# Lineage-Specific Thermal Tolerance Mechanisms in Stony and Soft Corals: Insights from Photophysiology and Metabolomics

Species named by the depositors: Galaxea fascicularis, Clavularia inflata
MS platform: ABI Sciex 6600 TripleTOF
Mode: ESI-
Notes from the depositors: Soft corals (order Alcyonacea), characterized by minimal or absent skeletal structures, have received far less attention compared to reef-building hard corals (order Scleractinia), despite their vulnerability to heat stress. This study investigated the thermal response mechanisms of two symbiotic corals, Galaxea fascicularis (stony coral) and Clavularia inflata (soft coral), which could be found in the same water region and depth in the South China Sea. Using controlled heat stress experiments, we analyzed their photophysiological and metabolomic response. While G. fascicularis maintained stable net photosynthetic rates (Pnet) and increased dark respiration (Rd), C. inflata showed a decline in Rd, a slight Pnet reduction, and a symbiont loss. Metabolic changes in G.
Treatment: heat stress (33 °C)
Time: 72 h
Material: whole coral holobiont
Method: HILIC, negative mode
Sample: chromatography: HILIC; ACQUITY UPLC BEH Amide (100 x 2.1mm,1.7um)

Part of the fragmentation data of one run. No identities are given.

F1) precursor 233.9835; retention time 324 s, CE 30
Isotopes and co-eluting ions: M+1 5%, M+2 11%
# TALL [over 50%]
79.957 118.923
# MEDIUM [15 to 50%]
59.014 106.979 132.940 150.022 151.029 187.979
# SHORT [up to 15%]
80.965 168.006

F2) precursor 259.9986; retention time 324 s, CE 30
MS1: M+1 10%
# TALL [over 50%]
48.976 59.014 60.018 162.023
# MEDIUM [15 to 50%]
60.993 61.993 73.039 116.953

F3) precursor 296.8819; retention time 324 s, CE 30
# TALL [over 50%]
59.014
# MEDIUM [15 to 50%]
100.972 198.895
# SHORT [up to 15%]
60.992 74.998 154.905

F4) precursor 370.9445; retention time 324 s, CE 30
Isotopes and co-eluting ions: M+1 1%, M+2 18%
# TALL [over 50%]
174.991
# MEDIUM [15 to 50%]
59.015
# SHORT [up to 15%]
132.983 173.103 246.040

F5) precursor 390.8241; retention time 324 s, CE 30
# TALL [over 50%]
236.860
# SHORT [up to 15%]
59.016 98.949

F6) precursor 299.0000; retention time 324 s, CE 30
# TALL [over 50%]
59.014 98.948 236.861
# MEDIUM [15 to 50%]
157.033 201.023 236.879
# SHORT [up to 15%]
59.987 60.994 72.968 99.003 100.971 198.900

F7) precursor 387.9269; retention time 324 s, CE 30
# TALL [over 50%]
59.015

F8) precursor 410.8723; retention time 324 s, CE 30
# TALL [over 50%]
59.014 214.930 236.867
# MEDIUM [15 to 50%]
116.954

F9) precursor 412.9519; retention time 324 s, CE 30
# TALL [over 50%]
217.001
# SHORT [up to 15%]
59.012 59.018 173.006 214.934

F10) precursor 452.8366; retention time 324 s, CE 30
# TALL [over 50%]
156.990
# MEDIUM [15 to 50%]
59.015 159.012
# SHORT [up to 15%]
114.978 158.959 256.879 256.936

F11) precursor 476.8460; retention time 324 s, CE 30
# TALL [over 50%]
280.899
# MEDIUM [15 to 50%]
156.988 182.914 182.931 236.855 320.822 320.841 376.753 376.784
# SHORT [up to 15%]
59.014 238.854 280.879

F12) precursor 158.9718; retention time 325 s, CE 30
# TALL [over 50%]
59.015
# MEDIUM [15 to 50%]
60.994
# SHORT [up to 15%]
61.019
